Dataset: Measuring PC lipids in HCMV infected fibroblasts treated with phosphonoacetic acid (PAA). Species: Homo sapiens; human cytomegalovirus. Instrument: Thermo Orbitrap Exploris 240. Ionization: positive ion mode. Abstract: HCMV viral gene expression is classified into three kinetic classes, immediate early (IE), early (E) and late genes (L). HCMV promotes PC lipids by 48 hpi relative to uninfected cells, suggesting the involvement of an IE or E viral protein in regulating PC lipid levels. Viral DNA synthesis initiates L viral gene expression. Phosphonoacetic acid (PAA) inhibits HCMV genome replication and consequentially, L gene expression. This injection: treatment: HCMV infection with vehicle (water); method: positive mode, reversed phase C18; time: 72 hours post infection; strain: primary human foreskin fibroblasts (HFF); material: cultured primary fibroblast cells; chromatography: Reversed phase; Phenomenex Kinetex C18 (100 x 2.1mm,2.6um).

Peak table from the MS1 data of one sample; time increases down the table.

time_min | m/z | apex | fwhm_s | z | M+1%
2.03 | 513.0397 | 8.7e4 | 21 | 1 | 44
2.03 | 216.9651 | 7.1e4 | 14 | - | -
2.05 | 275.0069 | 9.9e4 | 31 | - | -
2.05 | 230.9807 | 8.7e4 | 15 | - | -
2.05 | 480.2109 | 7.7e4 | 22 | - | -
2.07 | 393.0156 | 1.6e5 | 36 | 1 | 20
2.07 | 608.1343 | 1.5e5 | 20 | - | -
2.07 | 348.0640 | 1.5e5 | 22 | - | -
2.07 | 307.0144 | 6.3e4 | 37 | - | -
2.08 | 558.4210 | 3.8e5 | 26 | - | -
2.08 | 668.1010 | 7.4e4 | 22 | - | -
2.08 | 403.2326 | 7.2e4 | 59 | - | -
2.08 | 363.2166 | 6.9e4 | 18 | - | -
2.10 | 260.9912 | 1.5e5 | 27 | - | -
2.10 | 439.0573 | 1.3e5 | 21 | 1 | 21
2.10 | 544.1724 | 6.4e4 | 27 | - | -
2.11 | 304.2998 | 5.7e5 | 35 | 1 | 21
2.11 | 375.0957 | 4.8e5 | 20 | - | -
2.11 | 245.0507 | 3.3e5 | 39 | - | -
2.11 | 349.0610 | 1.2e5 | 16 | - | -
2.11 | 466.1953 | 9.2e4 | 16 | - | -
2.11 | 415.2114 | 8.6e4 | 25 | - | -
2.11 | 331.0021 | 8.0e4 | 13 | - | -
2.13 | 586.2194 | 7.3e4 | 40 | 1 | 38
2.16 | 728.1590 | 6.9e4 | 16 | 1 | 45
2.19 | 616.4629 | 4.0e5 | 24 | 1 | 38
2.19 | 209.1900 | 3.6e5 | 16 | 1 | 19
2.19 | 223.0637 | 6.6e4 | 36 | - | -
2.23 | 572.2040 | 1.2e5 | 10 | - | -
2.23 | 481.1043 | 9.2e4 | 11 | - | -
2.23 | 604.1392 | 6.7e4 | 20 | - | -
2.26 | 361.0801 | 4.5e5 | 20 | 1 | 19
2.26 | 367.2379 | 8.2e4 | 18 | - | -
2.26 | 590.1235 | 7.2e4 | 13 | - | -
2.27 | 261.1485 | 6.1e4 | 20 | - | -
2.29 | 307.2478 | 1.5e5 | 22 | - | -
2.29 | 530.1569 | 1.4e5 | 17 | - | -
2.29 | 376.0964 | 9.0e4 | 25 | - | -
2.29 | 410.1328 | 6.7e4 | 22 | - | -
2.39 | 614.2509 | 6.3e4 | 27 | - | -
